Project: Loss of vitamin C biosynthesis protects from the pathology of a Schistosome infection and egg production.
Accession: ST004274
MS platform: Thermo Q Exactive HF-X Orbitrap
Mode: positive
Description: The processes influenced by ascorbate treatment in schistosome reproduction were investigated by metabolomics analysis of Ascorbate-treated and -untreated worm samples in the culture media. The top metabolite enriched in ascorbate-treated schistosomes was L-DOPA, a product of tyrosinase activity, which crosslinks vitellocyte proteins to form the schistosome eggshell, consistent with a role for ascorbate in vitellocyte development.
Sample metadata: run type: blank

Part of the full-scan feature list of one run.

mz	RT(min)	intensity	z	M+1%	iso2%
297.081	9.04	5.6e4	-	-	-
166.097	9.06	7.4e4	-	-	-
94.065	9.06	6.1e4	-	-	-
226.143	9.06	5.6e4	-	-	-
221.076	9.08	1.8e5	-	-	-
212.088	9.08	1.2e5	-	-	-
136.086	9.08	1.1e5	-	-	-
212.038	9.08	1.1e5	-	-	-
257.149	9.08	7.3e4	-	-	-
156.088	9.08	5.8e4	-	-	-
326.887	9.08	5.6e4	-	-	-
156.066	9.08	5.2e4	-	-	-
205.118	9.08	5.0e4	-	-	-
147.076	9.10	1.4e6	-	-	-
136.061	9.10	2.0e5	-	-	-
212.153	9.10	1.0e5	-	-	-
284.221	9.10	6.9e4	-	-	-
134.081	9.10	6.4e4	-	-	-
315.079	9.12	6.2e5	-	-	-
380.856	9.12	7.2e4	-	-	-
142.086	9.12	6.4e4	-	-	-
239.138	9.12	6.1e4	-	-	-
560.325	9.12	5.3e4	-	-	-
158.922	9.14	3.9e5	-	-	-
293.097	9.14	3.8e5	-	-	-
164.091	9.14	6.8e4	-	-	-
313.111	9.14	5.6e4	-	-	-
291.129	9.16	8.0e5	1	13	-
212.100	9.16	3.0e5	-	-	-
278.880	9.16	2.0e5	-	-	-
262.906	9.16	1.9e5	-	-	-
183.974	9.16	9.3e4	-	-	-
382.864	9.16	7.9e4	-	-	-
338.847	9.16	7.2e4	-	-	-
174.895	9.16	7.2e4	-	-	-
398.838	9.16	6.9e4	-	-	-
182.081	9.16	6.8e4	-	-	-
294.854	9.16	6.8e4	-	-	-
171.149	9.18	1.5e6	-	-	-
142.948	9.18	5.8e5	-	-	-
192.032	9.18	2.0e5	-	-	-
134.117	9.18	1.3e5	-	-	-
214.099	9.18	8.6e4	-	-	-
372.103	9.18	8.6e4	-	-	-
316.864	9.18	8.3e4	-	-	-
300.891	9.18	8.0e4	-	-	-
224.112	9.18	6.8e4	-	-	-
157.133	9.18	6.2e4	-	-	-
316.082	9.18	5.5e4	-	-	-
206.066	9.18	5.5e4	-	-	-
157.097	9.18	5.2e4	-	-	-
146.027	9.18	5.2e4	-	-	-
165.113	9.18	4.9e4	-	-	-
122.085	9.19	7.6e4	-	-	-
297.159	9.19	5.5e4	-	-	-
388.252	9.19	5.4e4	-	-	-
196.877	9.23	9.9e4	-	-	-
156.062	9.23	8.2e4	-	-	-
522.786	9.23	5.7e4	-	-	-
344.227	9.23	5.2e4	-	-	-
496.302	9.23	4.9e4	-	-	-
132.076	9.25	6.8e4	-	-	-
245.113	9.25	5.1e4	-	-	-
122.071	9.27	9.2e5	-	-	-
156.080	9.27	3.9e5	-	-	-
304.160	9.31	1.3e5	-	-	-
118.083	9.31	1.0e5	-	-	-
347.334	9.31	5.1e4	-	-	-
868.365	9.33	7.3e4	2	73	-
463.201	9.33	6.1e4	-	-	-
110.092	9.33	5.3e4	-	-	-
156.072	9.35	2.3e5	-	-	-
105.042	9.35	1.8e5	-	-	-
220.925	9.35	9.9e4	-	-	-
145.097	9.35	6.3e4	-	-	-
236.898	9.35	6.1e4	-	-	-
225.412	9.37	1.1e5	-	-	-
354.035	9.37	5.3e4	-	-	-
169.097	9.39	5.3e4	-	-	-
129.069	9.39	5.3e4	-	-	-
128.953	9.41	2.4e5	-	-	-
164.929	9.41	2.1e5	-	-	-
180.903	9.41	1.7e5	-	-	-
157.073	9.41	1.6e5	-	-	-
430.087	9.41	1.0e5	-	-	-
188.092	9.41	7.1e4	-	-	-
158.154	9.41	7.1e4	-	-	-
178.035	9.41	4.9e4	-	-	-
200.128	9.43	7.1e4	-	-	-
82.052	9.44	1.2e5	-	-	-
471.217	9.44	5.2e4	-	-	-
117.066	9.44	5.0e4	-	-	-
118.062	9.46	1.0e5	-	-	-
476.197	9.46	7.3e4	-	-	-
111.044	9.46	5.5e4	-	-	-
137.070	9.48	6.6e4	-	-	-
272.017	9.50	9.8e4	-	-	-
356.069	9.50	5.4e4	-	-	-
156.112	9.52	1.6e5	-	-	-
178.992	9.52	7.8e4	-	-	-
